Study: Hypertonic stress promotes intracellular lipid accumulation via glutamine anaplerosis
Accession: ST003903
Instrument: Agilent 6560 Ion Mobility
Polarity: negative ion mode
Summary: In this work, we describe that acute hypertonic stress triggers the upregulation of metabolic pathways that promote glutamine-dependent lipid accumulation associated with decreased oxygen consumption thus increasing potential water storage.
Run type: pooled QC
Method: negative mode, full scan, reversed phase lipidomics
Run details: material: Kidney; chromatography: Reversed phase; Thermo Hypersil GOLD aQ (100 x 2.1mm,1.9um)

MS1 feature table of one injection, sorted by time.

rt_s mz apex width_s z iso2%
1152 1175.0726 9.9e3 31 - -
1153 241.0074 1.4e4 46 - -
1153 971.0604 1.1e4 443 - -
1156 431.0126 1.7e4 106 - -
1156 1125.0757 9.0e3 376 - -
1157 655.0359 1.4e4 447 - -
1158 415.0151 1.7e4 445 - -
1158 273.0100 1.3e4 7 - -
1158 266.9991 1.1e4 8 - -
1158 170.9881 8.1e3 19 - -
1159 369.0046 1.8e4 73 - -
1159 779.0467 1.4e4 452 - -
1159 1137.0763 9.1e3 359 - -
1160 781.0465 1.3e4 451 - -
1160 127.0398 8.1e3 32 - -
1161 451.0170 1.7e4 439 - -
1161 234.9998 1.0e4 97 - -
1162 244.9966 1.3e4 5 - -
1162 270.9998 1.0e4 5 - -
1162 253.0081 7.9e3 10 - -
1163 707.0404 1.5e4 449 - -
1163 199.0004 8.4e3 55 - -
1163 1185.0823 7.9e3 247 - -
1164 527.0239 1.5e4 448 - -
1164 651.0343 1.5e4 447 - -
1164 327.0034 1.3e4 149 - -
1164 111.0450 9.8e3 144 - -
1164 201.1129 9.2e3 264 - -
1165 192.9909 1.6e4 288 - -
1165 254.9880 1.5e4 42 - -
1165 721.0423 1.4e4 441 - -
1165 401.0400 1.0e4 12 - -
1165 257.1756 8.0e3 21 - -
1166 276.9960 1.8e4 308 - -
1166 939.0600 1.2e4 445 - -
1166 243.0047 1.0e4 29 - -
1166 238.9948 8.5e3 9 - -
1166 205.0064 8.0e3 7 - -
1167 353.0084 1.5e4 448 - -
1167 731.0413 1.3e4 358 - -
1167 851.0525 1.3e4 450 - -
1167 999.0645 1.1e4 444 - -
1167 267.0059 1.1e4 9 - -
1167 266.9881 1.1e4 9 - -
1167 207.0044 8.8e3 14 - -
1168 531.0225 1.6e4 294 - -
1168 297.0015 1.3e4 34 - -
1168 186.9995 1.1e4 287 - -
1168 260.9965 1.0e4 17 - -
1168 214.9974 8.7e3 12 - -
1168 202.9943 8.2e3 14 - -
1169 433.0146 2.0e4 444 - -
1169 367.0093 1.6e4 447 - -
1169 336.9995 1.5e4 8 - -
1169 257.0028 1.4e4 160 - -
1169 337.0276 1.2e4 8 - -
1170 473.0154 1.6e4 446 - -
1170 619.0312 1.6e4 411 - -
1170 244.9949 1.3e4 11 - -
1170 1023.0671 9.9e3 399 - -
1171 242.9914 1.5e4 10 - -
1171 771.0463 1.4e4 447 - -
1171 411.0099 1.3e4 8 - -
1171 899.0570 1.2e4 449 - -
1171 369.0343 1.1e4 7 - -
1172 264.9912 1.4e4 33 - -
1172 212.9974 1.1e4 60 - -
1173 483.0144 1.7e4 8 - -
1173 611.0317 1.6e4 445 - -
1173 417.0134 1.6e4 448 - -
1173 981.0635 1.1e4 444 - -
1174 291.0063 2.4e4 451 - -
1174 377.0094 1.5e4 449 - -
1174 315.0063 1.4e4 125 - -
1174 571.0288 1.4e4 447 - -
1174 347.0092 1.2e4 7 - -
1174 219.0037 1.1e4 139 - -
1174 295.0000 1.1e4 6 - -
1174 215.1285 8.4e3 21 - -
1174 357.1901 8.1e3 58 - -
1175 371.0097 1.6e4 219 - -
1175 597.0294 1.5e4 447 - -
1175 711.0395 1.5e4 445 - -
1175 679.0373 1.4e4 453 - -
1175 297.0027 1.3e4 18 - -
1175 266.9990 1.2e4 22 - -
1175 1179.0792 8.0e3 127 - -
1177 236.9972 1.7e4 287 - -
1177 321.0078 1.5e4 239 - -
1177 621.0339 1.5e4 449 - -
1177 209.0033 1.3e4 467 - -
1178 313.0058 1.6e4 344 - -
1178 231.0032 1.2e4 10 - -
1178 253.0085 8.1e3 6 - -
1179 230.9870 1.2e4 10 - -
1180 481.0180 1.5e4 124 - -
1180 933.0591 1.2e4 441 - -
1180 337.0279 1.2e4 7 - -
1180 1159.0791 8.3e3 193 - -
1180 1191.0800 7.9e3 203 - -
